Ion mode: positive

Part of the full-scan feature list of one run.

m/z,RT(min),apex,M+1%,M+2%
207.071,5.09,8.9e1,-,-
307.105,5.10,1.8e2,19,-
163.064,5.10,1.2e2,-,-
145.052,5.10,6.8e1,-,-
447.185,5.11,1.9e2,22,-
442.233,5.11,1.8e2,24,-
463.161,5.11,1.2e2,-,-
478.118,5.11,1.1e2,-,-
127.043,5.11,8.5e1,-,-
479.123,5.11,8.0e1,-,-
741.204,5.12,1.0e3,39,13
569.190,5.12,2.3e2,26,-
801.223,5.15,1.7e2,43,-
771.215,5.16,8.8e2,36,11
639.198,5.17,8.0e1,-,-
535.112,5.18,1.8e2,-,-
503.194,5.20,3.7e2,32,-
515.252,5.20,1.2e2,27,-
331.086,5.23,1.5e2,-,-
579.138,5.23,1.5e2,30,13
875.225,5.24,2.3e2,40,-
741.185,5.24,2.2e2,30,-
493.128,5.29,3.2e3,-,-
494.137,5.29,1.0e3,23,-
985.259,5.30,4.2e2,53,-
1038.167,5.30,7.1e1,63,-
689.210,5.31,2.6e2,32,-
463.125,5.32,7.9e2,27,-
515.157,5.34,2.2e2,-,-
133.103,5.34,8.6e1,-,-
653.172,5.36,2.1e2,30,-
141.963,5.43,1.2e2,-,-
493.137,5.51,3.8e2,28,6
790.147,5.51,8.6e1,-,-
816.275,5.51,7.3e1,-,-
719.211,5.52,7.9e3,32,8
754.257,5.52,7.9e2,41,14
831.168,5.52,2.4e2,53,19
764.187,5.52,2.3e2,63,-
1251.380,5.52,1.9e2,60,35
514.148,5.52,1.9e2,-,-
1132.303,5.52,1.5e2,101,-
775.184,5.52,1.2e2,38,-
1490.481,5.52,8.6e1,83,-
1526.376,5.52,7.9e1,110,-
718.223,5.52,7.5e1,-,-
924.291,5.52,7.0e1,-,-
515.153,5.53,2.4e3,29,-
1455.444,5.53,4.6e2,61,36
689.211,5.53,4.1e2,36,-
759.212,5.53,2.3e2,37,23
736.229,5.53,1.8e2,-,-
837.155,5.53,8.1e1,36,-
1437.430,5.53,7.8e1,66,-
760.227,5.54,1.1e2,-,-
791.161,5.54,7.2e1,-,-
725.192,5.57,7.3e1,-,-
113.967,5.62,7.2e1,-,-
659.200,5.64,8.8e1,-,-
325.130,5.67,7.8e1,-,-
451.149,5.69,9.0e1,-,-
689.210,5.70,2.9e2,31,-
586.273,5.70,9.5e1,-,-
579.126,5.72,5.1e3,-,-
580.140,5.72,1.7e3,25,7
1157.263,5.72,3.5e2,55,23
674.080,5.72,8.3e1,-,-
578.128,5.73,1.2e2,-,-
673.079,5.73,1.0e2,-,-
611.139,5.74,9.9e1,-,-
549.123,5.76,1.8e3,31,7
411.045,5.77,7.8e1,-,-
805.223,5.81,1.8e2,-,-
745.199,5.82,4.1e2,42,13
806.217,5.82,6.9e1,-,-
775.209,5.88,2.4e3,39,12
727.195,5.89,1.6e2,41,-
329.989,5.89,9.7e1,-,-
237.961,5.89,8.0e1,-,-
593.154,5.89,8.0e1,-,-
139.042,5.89,7.0e1,-,-
966.159,5.89,6.7e1,-,-
727.186,5.89,1.5e2,45,-
515.255,5.89,1.1e2,-,-
745.199,5.96,5.3e2,40,16
805.218,5.98,2.6e2,-,-
775.208,6.05,2.2e3,36,11
727.187,6.05,2.2e2,-,-
728.200,6.05,8.1e1,-,-
629.133,6.11,8.2e1,-,-
689.212,6.15,8.1e1,39,-
141.963,6.16,1.3e2,-,-
113.967,6.71,8.5e1,-,-
141.962,6.85,1.4e2,9,-
331.085,7.04,3.6e2,-,-
527.158,7.08,1.2e2,-,-
710.369,7.12,1.3e2,-,-
383.155,7.12,8.0e1,-,-
275.204,7.13,3.8e2,21,-
364.141,7.13,1.7e2,25,-
